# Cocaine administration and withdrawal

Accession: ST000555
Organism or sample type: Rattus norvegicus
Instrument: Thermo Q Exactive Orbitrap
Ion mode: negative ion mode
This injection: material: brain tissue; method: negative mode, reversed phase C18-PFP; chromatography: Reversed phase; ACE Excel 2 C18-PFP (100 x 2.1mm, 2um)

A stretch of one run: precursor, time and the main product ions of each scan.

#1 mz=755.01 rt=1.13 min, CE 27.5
273.00 6
408.01 100
409.04 3
426.10 6
488.07 3
620.07 2
657.09 2

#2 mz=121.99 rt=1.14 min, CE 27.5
78.02 7
121.97 100

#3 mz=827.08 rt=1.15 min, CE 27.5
340.97 13
383.21 6
443.01 10
485.13 6
503.12 57
545.27 3
587.06 14
604.89 4
665.09 100
707.35 11
749.02 32
766.99 21

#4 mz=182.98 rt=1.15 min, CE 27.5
164.98 100

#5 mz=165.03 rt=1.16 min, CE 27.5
120.91 3
137.05 90
137.89 5
148.99 6
164.94 100

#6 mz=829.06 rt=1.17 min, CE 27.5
323.09 32
324.17 6
340.91 7
383.18 3
442.77 8
485.20 4
502.99 50
504.09 13
545.30 10
546.28 4
586.94 21
588.01 9
604.88 9
665.10 100
666.08 33
707.34 8
708.35 4
749.08 23
750.14 11
766.88 17
768.09 7
809.05 3

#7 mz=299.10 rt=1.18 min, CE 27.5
167.02 100
168.04 3

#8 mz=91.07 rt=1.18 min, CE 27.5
58.95 6
70.90 9
89.00 5
90.94 100

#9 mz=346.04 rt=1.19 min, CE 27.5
210.96 100

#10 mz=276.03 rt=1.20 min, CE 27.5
101.01 46
113.95 27
144.84 3
156.04 4
160.88 77
185.84 100
186.87 4
216.05 11
231.23 5
247.06 3
257.19 3
258.07 9

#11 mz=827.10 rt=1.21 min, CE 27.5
340.92 16
383.20 5
424.90 2
442.85 9
485.15 6
502.95 60
545.20 9
586.37 2
586.99 14
604.82 12
665.07 100
707.39 15
748.51 3
749.20 32
766.97 22

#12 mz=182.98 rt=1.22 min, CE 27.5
139.14 3
164.95 100

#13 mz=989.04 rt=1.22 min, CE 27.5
323.11 20
502.92 5
545.19 3
587.04 8
604.71 6
664.96 37
707.25 9
749.05 15
766.50 3
767.12 5
827.02 100
869.48 6
911.15 6
928.76 3

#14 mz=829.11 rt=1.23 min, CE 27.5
340.98 17
342.08 4
383.18 4
442.40 3
443.01 5
443.85 3
485.14 5
503.06 54
504.00 24
545.30 5
586.88 13
587.89 8
604.93 12
606.00 4
665.03 100
666.14 61
707.14 5
708.34 8
749.09 21
750.15 19
766.99 19
768.07 14

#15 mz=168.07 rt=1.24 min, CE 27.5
123.98 100
148.01 65
151.05 3

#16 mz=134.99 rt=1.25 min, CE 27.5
90.97 2
91.89 4
134.92 100

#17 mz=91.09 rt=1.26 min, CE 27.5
59.00 7
70.94 10
89.06 4
90.91 100

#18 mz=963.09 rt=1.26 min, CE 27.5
476.81 17
545.37 17
602.35 7
639.06 4
665.23 24
681.26 13
707.27 5
749.15 13
767.23 3
782.03 10
793.13 12
809.39 10
826.48 12
827.15 100
840.76 17
842.93 2

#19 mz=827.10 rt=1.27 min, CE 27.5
341.02 10
383.15 15
442.41 3
443.04 9
485.23 24
503.04 64
545.31 15
586.99 20
604.89 11
647.13 3
665.14 100
707.18 8
749.01 79
767.04 16
809.05 20

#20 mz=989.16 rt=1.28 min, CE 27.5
323.12 3
383.16 10
485.24 86
587.21 2
605.08 21
665.07 58
707.31 10
749.03 25
766.93 9
827.11 100
869.37 9
911.11 24
929.07 7

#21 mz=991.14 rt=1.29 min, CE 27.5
383.22 6
384.32 3
485.20 52
486.12 46
502.97 4
503.93 3
605.10 15
606.13 16
665.10 43
666.05 60
707.34 5
708.37 8
749.05 10
750.12 23
767.09 4
768.03 10
827.25 49
828.14 100
870.28 12
911.36 8
912.17 43
930.00 13

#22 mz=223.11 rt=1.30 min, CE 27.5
205.15 38
206.00 100

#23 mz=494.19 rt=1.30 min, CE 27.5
142.89 18
161.02 100
221.28 5
222.34 3
277.23 5
305.08 3
340.91 4
357.08 4
364.22 3
369.91 3
371.29 8
383.38 10
413.10 4
415.29 4
432.02 2
434.29 30
449.04 12
450.90 8
455.09 59
464.14 51
476.26 3
485.18 36

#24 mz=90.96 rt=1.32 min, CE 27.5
59.02 6
70.94 8
88.97 4
90.92 100

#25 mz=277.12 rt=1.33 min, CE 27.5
119.96 2
141.11 3
161.03 5
178.06 3
185.74 4
206.10 77
207.16 15
223.11 22
233.11 2
249.04 100
250.13 13
259.20 9
260.02 5

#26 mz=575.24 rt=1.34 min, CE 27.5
277.02 4
336.22 10
418.52 3
434.21 3
441.31 5
453.12 2
464.03 16
494.19 60
502.40 3
515.17 47
530.10 8
532.32 7
536.13 86
545.17 100
547.94 3
556.25 7
565.00 20

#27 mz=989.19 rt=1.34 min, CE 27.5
340.91 5
383.14 3
442.95 4
485.21 9
502.97 26
545.28 12
574.97 4
587.07 4
604.41 2
605.03 20
647.23 4
664.98 100
707.17 13
749.07 27
766.97 14
827.16 85
869.33 6
910.64 3
911.27 31
929.00 9
971.24 7

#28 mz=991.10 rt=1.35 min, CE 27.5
502.94 22
504.07 11
545.11 14
546.33 9
604.90 25
605.97 17
648.16 7
665.12 74
666.05 81
667.14 10
708.39 14
749.14 21
750.08 34
767.04 11
768.02 24
827.06 52
828.10 100
870.37 8
911.50 27
912.24 43
930.16 17
972.04 14

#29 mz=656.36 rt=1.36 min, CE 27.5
434.11 4
494.21 9
515.75 5
536.13 6
544.52 7
545.51 6
546.13 3
568.70 3
575.22 72
595.39 3
596.35 85
610.59 3
611.75 9
612.36 6
617.12 74
617.75 5
626.10 100
626.83 6
638.33 5

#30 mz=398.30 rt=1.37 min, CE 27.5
161.97 2
175.03 4
218.07 100
219.12 11

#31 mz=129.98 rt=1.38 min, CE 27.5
130.14 100

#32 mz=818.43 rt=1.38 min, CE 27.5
485.22 9
545.29 3
617.27 2
626.15 8
656.21 32
677.32 35
698.35 17
707.16 18
737.18 90
737.90 5
738.56 3
758.29 71
779.32 100
788.10 40

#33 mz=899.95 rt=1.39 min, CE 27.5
485.18 3
647.23 5
698.52 8
707.31 5
737.18 30
737.80 14
758.20 14
758.83 13
779.52 20
788.45 15
818.32 100
819.47 5
827.05 8
839.45 70
840.40 4
860.37 94
861.20 4
869.35 49

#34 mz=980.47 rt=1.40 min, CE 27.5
485.06 4
665.07 2
707.46 4
728.44 4
737.38 2
758.31 4
779.21 15
788.05 7
809.28 4
818.14 47
826.84 6
839.36 20
860.25 27
869.10 26
899.30 100
920.40 56
941.27 63
941.98 7
947.32 3
950.13 28
950.80 4

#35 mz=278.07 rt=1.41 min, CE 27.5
100.95 6
116.01 13
158.10 4
160.94 9
188.07 100
200.09 3
217.97 12
230.08 47
260.03 11

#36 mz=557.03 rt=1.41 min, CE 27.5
188.06 11
230.05 4
278.02 100

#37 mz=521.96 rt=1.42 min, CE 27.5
188.00 13
230.07 4
278.04 100

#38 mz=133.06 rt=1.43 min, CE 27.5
133.17 100

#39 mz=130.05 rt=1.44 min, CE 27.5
130.13 100

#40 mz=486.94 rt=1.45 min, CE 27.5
200.04 5
243.00 100

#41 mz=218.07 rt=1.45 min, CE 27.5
87.98 100
146.10 8

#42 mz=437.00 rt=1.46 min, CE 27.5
218.16 100

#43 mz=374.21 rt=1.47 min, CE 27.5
125.01 100
125.95 6
133.83 9
139.15 2
154.03 4
175.95 5
187.94 51
189.07 4
242.02 3
247.97 20
249.08 3
273.16 3
287.13 5
330.56 2
331.26 11
355.22 3
356.30 2

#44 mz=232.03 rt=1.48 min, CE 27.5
79.96 4
80.95 5
150.98 10
151.97 100
153.00 9

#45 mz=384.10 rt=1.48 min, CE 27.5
129.00 8
134.08 4
135.00 100
136.05 3
175.99 18
188.00 26
248.08 72
249.04 5
254.10 9
283.05 3

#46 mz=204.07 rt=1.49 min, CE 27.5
159.95 100
161.05 9

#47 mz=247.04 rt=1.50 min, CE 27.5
117.98 100
127.98 53

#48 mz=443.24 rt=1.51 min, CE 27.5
282.23 6
284.09 3
314.16 5
326.15 83
327.25 14
339.22 10
340.16 7
355.21 14
356.29 4
357.21 26
358.15 5
381.25 45
382.20 11
383.16 7
384.25 2
399.24 64
400.37 23
401.19 100
402.22 22
425.14 26
426.17 6

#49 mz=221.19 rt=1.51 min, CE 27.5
176.03 3
200.14 100
201.14 2

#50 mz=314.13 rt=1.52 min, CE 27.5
151.98 100

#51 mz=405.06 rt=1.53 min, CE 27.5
165.04 16
183.15 100
195.05 38
225.11 90
242.20 21
259.72 14
266.93 16
284.93 34
293.00 32
314.11 32
316.10 33
332.98 30
343.38 21
349.56 19
360.10 23
361.32 60
362.24 37
374.83 22
386.12 73
387.20 63
389.92 20
396.24 18

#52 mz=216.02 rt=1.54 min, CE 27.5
79.88 16
80.96 14
95.89 2
136.00 100
137.08 7
171.00 3
196.93 4
216.05 12

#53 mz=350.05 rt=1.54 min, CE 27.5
127.95 14
145.05 11
155.03 11
179.04 3
196.48 2
197.09 11
222.04 2
231.06 3
240.07 48
259.07 3
266.06 7
272.04 100
283.95 93
285.26 4
305.93 36
316.09 3
331.21 3
332.21 5

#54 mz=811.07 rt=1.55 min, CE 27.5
405.13 100

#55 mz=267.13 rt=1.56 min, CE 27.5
135.15 100

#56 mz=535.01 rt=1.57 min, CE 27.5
267.09 100

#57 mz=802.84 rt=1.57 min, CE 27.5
267.10 52
535.04 100

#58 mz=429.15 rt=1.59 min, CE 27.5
134.93 100
136.09 2

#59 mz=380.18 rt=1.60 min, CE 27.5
146.05 4
200.12 3
263.12 5
290.16 3
308.16 100
309.21 12
362.18 21
363.20 4

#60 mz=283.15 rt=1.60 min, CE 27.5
149.98 100
150.92 20
